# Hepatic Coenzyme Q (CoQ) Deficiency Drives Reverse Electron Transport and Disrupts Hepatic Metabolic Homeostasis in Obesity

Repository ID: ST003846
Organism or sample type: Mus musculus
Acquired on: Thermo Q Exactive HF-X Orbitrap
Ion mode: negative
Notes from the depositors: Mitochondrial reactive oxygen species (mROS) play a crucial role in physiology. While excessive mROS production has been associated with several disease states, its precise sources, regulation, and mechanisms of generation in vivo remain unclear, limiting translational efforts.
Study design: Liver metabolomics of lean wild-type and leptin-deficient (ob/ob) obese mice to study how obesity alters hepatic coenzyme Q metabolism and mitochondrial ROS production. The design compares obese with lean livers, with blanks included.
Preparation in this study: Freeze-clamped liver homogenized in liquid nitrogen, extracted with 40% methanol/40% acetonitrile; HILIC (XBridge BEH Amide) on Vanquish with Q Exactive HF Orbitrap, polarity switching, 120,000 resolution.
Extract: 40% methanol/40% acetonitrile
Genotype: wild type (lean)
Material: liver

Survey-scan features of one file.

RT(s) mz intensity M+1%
1082 204.971 1.4e5 -
1082 156.999 3.9e4 -
1082 94.947 1.6e4 -
1084 134.866 1.2e5 -
1084 172.917 2.3e4 -
1087 94.998 3.3e4 -
1088 100.986 1.2e5 -
1091 276.943 3.9e4 -
1091 114.936 2.5e4 -
1091 278.998 1.5e4 -
1093 173.000 2.4e4 -
1093 95.031 2.0e4 -
1093 194.869 1.9e4 -
1098 96.985 5.5e4 -
1098 94.964 3.1e4 -
1101 94.998 3.3e4 -
1102 156.944 5.7e4 -
1102 78.967 4.5e4 -
1102 294.765 2.1e4 -
1104 203.835 1.8e5 -
1104 196.867 1.5e4 -
1107 94.998 3.2e4 -
1107 336.899 1.6e4 -
1108 136.863 1.6e5 -
1108 156.944 5.1e4 -
1110 105.936 2.3e4 -
1113 94.964 3.2e4 -
1114 135.973 1.7e4 -
1116 205.833 1.8e5 -
1116 137.028 1.8e4 -
1117 234.933 3.6e4 -
1117 181.917 2.4e4 -
1119 254.907 1.7e4 -
1120 207.830 4.9e4 -
1120 121.014 3.7e4 -
1122 105.955 1.2e5 -
1122 159.010 1.1e5 -
1122 77.970 6.5e4 -
1122 120.017 5.6e4 -
1122 78.967 4.8e4 -
1122 300.904 2.3e4 -
1122 200.945 2.1e4 -
1123 194.940 1.4e5 -
1128 322.886 1.5e4 -
1129 236.879 1.2e5 -
1129 120.020 3.5e4 -
1129 181.917 3.3e4 -
1129 212.835 2.7e4 -
1129 205.160 2.5e4 -
1129 218.977 2.5e4 -
1129 177.984 1.6e4 -
1129 325.184 1.6e4 -
1129 108.082 1.5e4 -
1130 293.176 5.0e4 -
1132 238.878 9.5e4 -
1132 94.066 1.6e4 -
1136 311.169 1.8e4 -
1137 156.955 1.4e5 -
1137 222.927 3.2e4 -
1137 98.934 2.1e4 -
1137 139.979 1.8e4 -
1139 135.093 1.1e5 10
1139 116.899 1.0e5 -
1139 204.971 8.7e4 -
1139 181.917 3.6e4 -
1139 178.963 2.9e4 -
1139 94.957 1.7e4 -
1140 118.897 5.0e4 -
1142 96.936 4.7e4 -
1142 122.968 4.0e4 -
1142 81.046 4.0e4 -
1142 92.977 2.4e4 -
1142 166.958 1.7e4 -
1143 116.900 1.5e5 -
1144 194.877 1.6e4 -
1146 214.798 3.1e4 -
1146 334.778 1.6e4 -
1146 161.885 1.5e4 -
1147 236.759 1.7e5 -
1147 249.841 1.5e5 -
1147 178.945 1.1e5 -
1147 204.971 9.2e4 -
1147 182.955 9.2e4 -
1147 138.860 7.0e4 -
1147 136.967 5.9e4 -
1147 182.989 5.5e4 -
1147 180.992 4.1e4 -
1147 180.943 3.6e4 -
1147 192.879 3.6e4 -
1147 238.757 3.5e4 -
1147 174.913 2.8e4 -
1147 360.821 2.6e4 -
1147 94.997 2.5e4 -
1147 201.020 2.3e4 -
1147 330.663 2.2e4 -
1147 216.796 2.0e4 -
1147 246.963 1.9e4 -
1147 172.917 1.9e4 -
1147 135.929 1.8e4 -
1147 362.819 1.5e4 -
